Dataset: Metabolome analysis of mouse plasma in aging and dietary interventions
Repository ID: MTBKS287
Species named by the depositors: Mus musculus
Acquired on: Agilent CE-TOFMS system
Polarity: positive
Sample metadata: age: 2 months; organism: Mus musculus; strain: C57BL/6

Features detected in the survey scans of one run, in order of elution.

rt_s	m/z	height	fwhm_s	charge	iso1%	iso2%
288	68.020	3.9e3	11	-	-	-
289	66.785	4.0e3	5	-	-	-
289	64.019	3.2e3	9	-	-	-
290	55.037	1.1e4	47	-	-	-
291	385.291	2.7e3	19	-	-	-
292	66.029	8.9e3	6	-	-	-
292	66.606	4.5e3	5	-	-	-
293	66.230	8.2e3	5	-	-	-
293	67.021	3.2e3	9	-	-	-
293	83.149	2.7e3	9	-	-	-
294	66.277	7.0e3	5	-	-	-
294	68.017	4.0e3	3	-	-	-
294	93.053	3.3e3	11	-	-	-
295	457.353	2.8e3	71	-	-	-
295	164.984	2.6e3	17	-	-	-
296	153.031	6.8e3	64	-	-	-
296	116.986	4.1e3	15	-	-	-
296	68.020	4.4e3	9	-	-	-
297	64.016	3.3e3	7	-	-	-
298	135.023	2.8e3	6	-	-	-
300	65.837	1.2e4	5	-	-	-
300	66.874	3.7e3	4	-	-	-
300	68.072	2.6e3	6	-	-	-
300	66.766	4.1e3	7	-	-	-
300	107.073	3.8e3	14	-	-	-
300	183.211	2.8e3	246	-	-	-
302	67.295	2.7e3	4	-	-	-
304	165.063	4.7e3	35	-	-	-
304	97.202	2.6e3	7	-	-	-
306	135.027	2.7e3	15	-	-	-
307	311.254	4.8e3	113	-	-	-
308	65.893	1.0e4	6	-	-	-
308	66.262	8.1e3	7	-	-	-
308	67.030	3.2e3	9	-	-	-
308	83.149	2.7e3	7	-	-	-
311	66.314	6.8e3	4	-	-	-
311	68.996	5.1e3	10	-	-	-
311	68.022	4.3e3	9	-	-	-
311	162.996	3.0e3	8	-	-	-
312	107.069	3.5e3	4	-	-	-
314	66.776	3.8e3	7	-	-	-
315	66.258	7.7e3	9	-	-	-
316	66.634	4.4e3	3	-	-	-
316	151.089	4.1e3	9	-	-	-
318	182.033	3.4e3	95	-	-	-
318	67.361	2.6e3	7	-	-	-
319	66.432	5.8e3	5	-	-	-
320	165.003	2.7e3	7	-	-	-
320	135.028	2.7e3	7	-	-	-
320	162.991	3.6e3	12	-	-	-
321	87.079	2.7e3	34	-	-	-
322	68.998	5.3e3	121	-	-	-
323	66.371	6.2e3	13	-	-	-
324	165.063	4.6e3	31	-	-	-
324	151.095	3.8e3	7	-	-	-
324	64.017	3.5e3	24	-	-	-
326	267.229	2.7e3	17	-	-	-
328	66.804	3.9e3	5	-	-	-
328	162.996	3.6e3	3	-	-	-
329	66.024	8.9e3	7	-	-	-
329	425.213	6.7e3	63	-	-	-
329	369.296	4.0e3	5	-	-	-
330	107.073	3.9e3	16	-	-	-
330	165.059	4.7e3	9	-	-	-
331	66.728	4.0e3	11	-	-	-
331	107.069	3.8e3	7	-	-	-
334	65.841	1.2e4	6	-	-	-
334	69.056	8.5e3	153	-	-	-
334	151.095	3.7e3	4	-	-	-
334	425.220	6.7e3	11	-	-	-
336	369.301	4.4e3	45	-	-	-
338	93.051	3.6e3	39	-	-	-
338	67.238	2.8e3	9	-	-	-
339	151.088	3.9e3	11	-	-	-
340	64.019	3.1e3	3	-	-	-
340	164.991	2.7e3	7	-	-	-
340	67.304	2.6e3	5	-	-	-
342	65.996	9.0e3	5	-	-	-
342	107.069	3.8e3	11	-	-	-
342	83.149	2.6e3	6	-	-	-
342	311.261	3.9e3	5	-	-	-
343	55.037	1.1e4	28	-	-	-
343	97.171	4.0e3	21	-	-	-
343	87.080	3.0e3	17	-	-	-
344	116.986	4.7e3	18	-	-	-
344	66.253	7.9e3	9	-	-	-
345	66.230	8.5e3	5	-	-	-
345	165.059	4.6e3	6	-	-	-
345	97.203	2.6e3	7	-	-	-
346	151.095	3.8e3	7	-	-	-
346	66.869	3.7e3	5	-	-	-
347	165.063	4.5e3	27	-	-	-
348	67.356	2.6e3	9	-	-	-
349	66.620	5.0e3	4	-	-	-
349	67.021	3.3e3	11	-	-	-
349	83.149	2.6e3	27	-	-	-
350	68.076	2.6e3	4	-	-	-
350	297.239	2.8e3	12	1	29	-
351	65.996	9.2e3	5	-	-	-
351	64.017	3.6e3	93	-	-	-
